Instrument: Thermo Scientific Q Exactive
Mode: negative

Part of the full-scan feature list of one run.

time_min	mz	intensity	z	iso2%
13.08	114.936	7.6e4	-	-
13.08	216.019	6.0e4	-	-
13.08	205.072	5.8e4	-	-
13.08	220.061	5.2e4	2	-
13.10	296.009	5.8e4	-	-
13.10	110.025	3.9e4	-	-
13.10	225.008	3.8e4	-	-
13.12	314.877	2.6e5	-	-
13.12	218.905	1.8e5	-	-
13.12	118.091	1.8e5	-	-
13.12	125.899	1.2e5	-	-
13.12	95.952	9.3e4	-	-
13.12	236.884	7.8e4	-	-
13.12	470.897	7.6e4	-	-
13.12	409.001	7.5e4	-	-
13.12	127.040	6.7e4	-	-
13.12	218.006	6.3e4	-	-
13.12	254.950	6.0e4	-	-
13.12	412.844	4.7e4	-	-
13.12	180.942	4.2e4	-	-
13.12	120.938	4.2e4	-	-
13.15	134.047	3.5e5	1	7
13.15	260.840	3.4e5	1	-
13.15	261.835	2.4e5	-	-
13.15	176.917	2.2e5	-	-
13.15	257.845	1.3e5	-	-
13.15	98.987	1.2e5	-	-
13.15	254.894	1.1e5	-	-
13.15	180.883	1.1e5	-	-
13.15	143.916	1.0e5	-	-
13.15	292.895	9.1e4	-	-
13.15	158.939	8.1e4	-	-
13.15	116.031	7.8e4	-	-
13.15	232.883	7.8e4	-	-
13.15	137.892	7.4e4	-	-
13.15	276.842	7.1e4	-	-
13.15	122.022	6.7e4	-	-
13.15	177.888	6.2e4	-	-
13.15	198.927	4.4e4	-	-
13.15	271.938	3.9e4	-	-
13.15	149.047	3.7e4	-	-
13.17	197.885	1.7e5	-	-
13.17	492.880	1.5e5	-	-
13.17	156.927	1.2e5	-	-
13.17	130.135	1.2e5	-	-
13.17	116.111	8.7e4	-	-
13.17	434.827	7.9e4	-	-
13.17	330.842	7.2e4	-	-
13.17	338.855	7.1e4	-	-
13.17	176.933	5.9e4	-	-
13.17	198.884	4.8e4	-	-
13.17	226.830	4.7e4	-	-
13.17	218.914	4.4e4	-	-
13.17	316.827	3.6e4	-	-
13.17	319.828	3.6e4	-	-
13.17	152.918	3.6e4	-	-
13.19	283.044	1.7e5	-	-
13.19	456.808	1.5e5	-	-
13.19	294.831	1.1e5	-	-
13.19	320.828	1.0e5	-	-
13.19	317.828	8.3e4	-	-
13.19	132.900	8.2e4	-	-
13.19	314.830	7.9e4	-	-
13.19	318.827	7.4e4	-	-
13.19	198.881	7.4e4	-	-
13.19	478.790	6.5e4	-	-
13.19	576.757	5.4e4	-	-
13.22	270.926	3.2e5	-	-
13.22	96.990	2.8e5	-	-
13.22	216.854	2.5e5	-	-
13.22	88.988	2.2e5	-	-
13.22	135.895	2.0e5	-	-
13.22	238.892	1.8e5	-	-
13.22	358.841	1.6e5	-	-
13.22	357.950	1.3e5	-	-
13.22	218.942	1.2e5	-	-
13.22	253.914	1.1e5	-	-
13.22	140.964	1.0e5	-	-
13.22	130.040	9.9e4	-	-
13.22	145.051	7.1e4	-	-
13.22	217.854	5.1e4	-	-
13.22	173.009	4.5e4	-	-
13.22	94.951	4.2e4	-	-
13.24	217.976	3.6e5	-	-
13.24	285.002	2.7e5	-	-
13.24	200.945	2.5e5	-	-
13.24	173.986	2.5e5	-	-
13.24	196.903	2.4e5	-	-
13.24	116.921	2.1e5	-	-
13.24	273.883	2.1e5	-	-
13.24	155.976	1.9e5	-	-
13.24	260.873	1.7e5	-	-
13.24	166.015	1.7e5	-	-
13.24	196.905	1.6e5	-	-
13.24	165.019	1.5e5	-	-
13.24	132.923	1.5e5	-	-
13.24	100.934	1.5e5	-	-
13.24	161.914	1.4e5	-	-
13.24	314.931	1.3e5	-	-
13.24	237.953	1.0e5	-	-
13.24	100.926	9.3e4	-	-
13.24	122.025	8.8e4	-	-
13.24	113.926	8.6e4	-	-
13.24	176.895	7.8e4	-	-
13.24	177.903	7.2e4	-	-
13.24	274.880	6.8e4	-	-
13.24	129.019	6.8e4	-	-
13.24	379.932	6.1e4	-	-
13.24	175.025	6.0e4	-	-
13.24	214.039	5.9e4	-	-
13.24	350.861	5.1e4	-	-
13.24	189.041	5.0e4	-	-
13.24	380.823	4.4e4	-	-
13.24	191.056	4.4e4	-	-
13.24	173.950	4.1e4	-	-
13.24	316.890	4.1e4	-	-
13.24	181.938	4.1e4	-	-
13.24	189.077	3.9e4	-	-
13.24	117.919	3.8e4	-	-
13.26	259.982	1.2e5	-	-
13.26	127.051	8.4e4	-	-
13.26	116.889	5.9e4	-	-
13.26	341.986	5.5e4	-	-
13.26	265.011	4.5e4	-	-
13.26	94.005	4.4e4	-	-
13.26	401.023	4.3e4	-	-
13.26	227.065	3.8e4	-	-
13.29	304.135	2.5e5	-	-
13.29	259.091	2.5e5	-	-
13.29	141.070	1.1e5	-	-
13.29	156.028	9.3e4	-	-
13.29	116.969	9.0e4	-	-
13.29	222.036	8.9e4	-	-
13.29	194.992	8.5e4	-	-
13.29	245.997	6.2e4	-	-
13.29	249.987	5.8e4	-	-
13.29	133.051	4.4e4	-	-
13.29	334.178	4.4e4	-	-
13.29	195.089	4.1e4	-	-
13.29	167.044	4.0e4	-	-
13.31	292.017	1.5e5	-	-
13.31	221.053	7.6e4	-	-
13.31	185.082	5.8e4	-	-
13.34	74.004	1.0e5	-	-
13.34	147.030	8.9e4	-	-
13.34	387.007	3.8e4	-	-
13.36	267.058	5.6e4	-	-
13.36	200.023	4.0e4	-	-
13.38	223.985	1.2e5	-	-
13.38	203.961	6.5e4	-	-
13.38	245.967	6.4e4	-	-
13.38	202.004	3.8e4	-	-
13.38	112.999	3.8e4	-	-
13.41	245.076	3.8e5	1	-
13.41	290.119	3.6e5	-	-
13.41	133.014	2.7e5	-	-
13.41	103.040	2.3e5	-	-
13.41	208.020	1.7e5	-	-
13.41	118.010	1.1e5	-	-
13.41	253.042	1.1e5	-	-
13.41	202.026	8.0e4	-	-
13.41	159.971	6.4e4	-	-
13.41	105.032	6.0e4	-	-
13.41	166.036	5.9e4	-	-
13.41	279.998	4.6e4	-	-
13.43	144.028	1.7e5	-	-
13.43	140.963	9.8e4	-	-
13.43	115.004	4.6e4	-	-
13.43	372.992	3.9e4	-	-
13.43	88.998	3.8e4	-	-
13.46	278.001	3.9e5	-	-
13.46	126.031	1.1e5	-	-
13.46	188.018	9.4e4	-	-
13.46	116.035	8.9e4	-	-
13.46	320.048	5.9e4	-	-
13.46	126.017	3.6e4	-	-
13.48	189.013	3.5e5	-	-
13.48	234.976	1.4e5	-	-
13.48	231.982	9.6e4	-	-
13.48	275.024	6.1e4	-	-
13.48	102.020	4.9e4	-	-
13.48	268.042	4.9e4	-	-
13.48	159.993	4.0e4	-	-
13.50	214.049	1.8e5	-	-
13.50	104.070	1.5e5	-	-
13.50	159.894	1.4e5	-	-
13.50	156.895	1.3e5	-	-
13.50	300.193	1.1e5	-	-
13.50	239.872	8.9e4	-	-
13.50	130.135	8.5e4	-	-
13.50	158.893	8.2e4	-	-
13.50	236.871	8.1e4	-	-
13.50	116.112	6.0e4	-	-
13.50	248.013	4.2e4	-	-
13.53	240.871	2.3e5	-	-
13.53	162.894	2.2e5	-	-
13.53	316.117	2.2e5	-	-
13.53	132.982	1.9e5	-	-
13.53	238.870	1.7e5	-	-
13.53	160.893	1.7e5	-	-
13.53	90.971	1.6e5	-	-
13.53	237.871	1.5e5	-	-
13.53	234.872	1.4e5	-	-
13.53	242.080	1.1e5	-	-
13.53	164.895	9.5e4	-	-
13.53	203.023	8.9e4	-	-
13.53	161.894	8.4e4	-	-
13.53	242.873	8.3e4	-	-
13.53	346.056	6.6e4	-	-
13.53	204.904	3.9e4	-	-
13.55	116.888	1.2e5	-	-
13.55	116.035	7.2e4	-	-
13.55	129.050	5.6e4	-	-
13.55	171.006	4.5e4	-	-
13.55	144.067	4.0e4	-	-
13.60	114.934	4.0e5	-	-
13.60	118.927	2.5e5	-	-
13.60	194.994	8.1e4	-	-
13.60	194.820	6.1e4	-	-
13.60	271.974	4.0e4	-	-
13.65	407.090	9.5e4	-	-
13.67	359.125	4.7e4	-	-
13.77	354.958	5.0e4	-	-
13.79	95.011	6.1e4	-	-
13.82	161.046	4.1e5	1	-
13.82	278.982	2.5e5	-	-
13.82	284.099	2.2e5	-	-
13.82	298.115	1.1e5	-	-
13.82	261.059	1.1e5	-	-
13.82	215.033	1.0e5	-	-
13.82	125.024	1.0e5	-	-
13.82	286.178	7.4e4	-	-
13.82	99.009	6.8e4	-	-
13.82	201.038	6.7e4	-	-
13.82	343.002	5.7e4	-	-
13.82	263.039	4.1e4	-	-
13.82	366.963	3.9e4	-	-
13.84	300.991	8.2e4	-	-
13.84	283.030	4.5e4	-	-
13.84	97.030	3.7e4	-	-
13.86	87.009	2.1e5	-	-
13.86	130.061	1.6e5	-	-
13.86	95.010	7.8e4	-	-
13.86	120.013	6.9e4	-	-
13.91	228.090	4.0e4	-	-
13.94	229.094	3.8e5	-	-
13.94	415.142	2.5e5	-	-
13.94	96.977	1.9e5	-	-
13.94	412.168	1.7e5	-	-
13.94	389.127	1.5e5	-	-
13.94	458.192	1.1e5	-	-
13.94	375.132	7.1e4	-	-
13.94	472.208	7.0e4	-	-
13.94	471.085	6.1e4	-	-
13.94	116.035	5.9e4	-	-
13.94	495.174	5.7e4	-	-
13.94	251.076	4.8e4	-	-
13.94	615.156	4.6e4	-	-
13.94	391.124	4.6e4	-	-
13.94	418.150	4.1e4	-	-
13.96	352.146	3.2e5	-	-
13.96	435.153	1.6e5	-	-
13.96	335.139	1.4e5	-	-
13.96	311.097	5.0e4	-	-
13.96	121.031	4.8e4	-	-
13.96	355.154	4.4e4	-	-
14.03	140.964	7.7e4	-	-
14.03	141.071	7.6e4	-	-
14.03	130.041	6.2e4	-	-
14.11	106.041	2.6e5	-	-
14.11	94.951	1.0e5	-	-
14.11	107.036	5.1e4	-	-
14.18	184.092	3.9e4	-	-
14.20	156.944	5.3e4	-	-
14.25	156.999	1.1e5	-	-
14.25	130.135	6.7e4	-	-
14.25	208.935	4.8e4	-	-
14.28	116.112	4.7e4	-	-
14.33	121.014	6.3e4	-	-
14.35	94.951	1.0e5	-	-
14.40	313.172	2.6e5	-	-
14.47	95.010	1.1e5	-	-
14.50	156.999	9.6e4	-	-
14.50	244.130	6.8e4	-	-
14.50	155.063	3.7e4	-	-
14.55	121.014	6.4e4	-	-
14.65	156.999	9.8e4	-	-
14.67	198.954	7.9e4	-	-
14.69	155.947	8.0e4	-	-
14.72	100.986	1.2e5	-	-
14.72	130.041	5.4e4	-	-
14.72	340.924	4.4e4	-	-
14.77	134.973	6.7e4	-	-
14.82	141.070	8.3e4	-	-
14.84	96.985	6.6e4	-	-
14.86	341.178	1.7e5	1	-
14.86	94.951	1.1e5	-	-
14.86	140.964	8.3e4	-	-
14.89	196.994	2.6e5	-	-
14.89	232.979	1.7e5	-	-
14.89	174.955	9.5e4	-	-
14.89	144.975	7.5e4	-	-
14.91	121.014	6.9e4	-	-
14.91	336.899	4.7e4	-	-
14.91	201.020	3.7e4	-	-
14.96	95.010	1.1e5	-	-
15.03	313.172	2.0e5	1	-
15.04	94.951	1.2e5	-	-
15.04	154.940	4.0e4	-	-
15.05	156.999	9.7e4	-	-
15.06	173.958	1.5e5	-	-
15.06	232.925	1.5e5	-	-
15.06	194.940	5.0e4	-	-
15.06	280.958	4.1e4	-	-
15.06	310.903	3.7e4	-	-
15.11	116.035	5.0e4	-	-
15.12	95.010	1.1e5	-	-
15.12	141.070	8.3e4	-	-
15.13	120.020	7.0e4	-	-
15.13	121.014	6.5e4	-	-
15.13	254.961	5.7e4	-	-
15.14	276.932	4.6e4	-	-
15.16	141.071	7.0e4	-	-
15.17	94.951	1.0e5	-	-
15.17	140.964	7.5e4	-	-
15.18	121.031	5.1e4	-	-
15.20	156.999	1.1e5	-	-
15.20	94.951	8.9e4	-	-
15.20	140.963	6.9e4	-	-
15.22	141.070	8.8e4	-	-
15.23	95.010	1.1e5	-	-
15.23	130.135	5.6e4	-	-
15.23	155.063	3.7e4	-	-
15.25	176.984	1.3e5	-	-
15.25	121.014	6.7e4	-	-
15.26	156.999	1.1e5	-	-
15.27	258.921	4.6e4	-	-
15.28	154.940	3.8e4	-	-
15.30	94.951	1.1e5	-	-
15.30	130.040	5.4e4	-	-
15.33	95.010	1.1e5	-	-
15.38	116.035	4.5e4	-	-
15.39	156.999	1.0e5	-	-
15.45	188.939	1.0e5	-	-
15.47	156.999	9.9e4	-	-
15.49	116.035	4.8e4	-	-
15.50	156.999	1.1e5	-	-
15.55	228.932	1.3e5	-	-
15.56	140.964	8.6e4	-	-
15.57	156.999	9.3e4	-	-
15.57	116.035	4.6e4	-	-
15.59	181.010	3.2e5	-	-
15.59	162.960	1.8e5	-	-
15.61	101.981	8.7e4	-	-
15.64	204.971	2.2e5	-	-
15.64	156.999	8.6e4	-	-
15.64	123.989	4.4e4	-	-
15.65	143.991	1.5e5	-	-
15.65	140.963	9.6e4	-	-
15.65	145.971	5.4e4	-	-
15.65	310.935	4.0e4	-	-
15.65	116.032	3.7e4	-	-
15.67	94.951	9.1e4	-	-
15.68	130.135	4.4e4	-	-
15.69	246.981	1.2e5	-	-
15.69	286.974	5.5e4	-	-
15.69	294.904	3.9e4	-	-
15.70	270.943	7.8e4	-	-
15.74	223.020	1.2e5	-	-
15.77	140.964	9.3e4	-	-
15.77	121.031	4.6e4	-	-
15.81	141.070	9.2e4	-	-
15.81	130.135	5.6e4	-	-
15.88	313.931	1.3e5	-	-
15.89	237.950	7.6e4	-	-
15.89	121.031	5.1e4	-	-
15.91	282.958	8.5e4	-	-
15.91	200.955	5.3e4	-	-
15.92	141.071	6.6e4	-	-
15.92	247.990	4.2e4	-	-
15.93	130.135	4.5e4	-	-
15.95	98.972	9.1e4	-	-
15.95	121.014	4.8e4	-	-
15.95	278.932	4.6e4	-	-
15.96	260.976	9.6e4	-	-
15.97	96.960	4.2e5	-	-
15.97	133.014	1.2e5	-	-
15.97	96.976	1.1e5	-	-
15.97	161.914	7.3e4	-	-
15.97	256.950	3.8e4	-	-
15.99	96.939	1.2e5	-	-
15.99	78.936	3.8e4	-	-
16.00	222.135	4.1e5	-	-
16.00	97.000	1.3e5	-	-
16.00	111.009	6.9e4	-	-
16.01	78.981	6.1e4	-	-
16.03	130.040	5.3e4	-	-
16.04	136.892	2.4e5	-	-
16.04	135.895	8.3e4	-	-
16.04	94.951	8.2e4	-	-
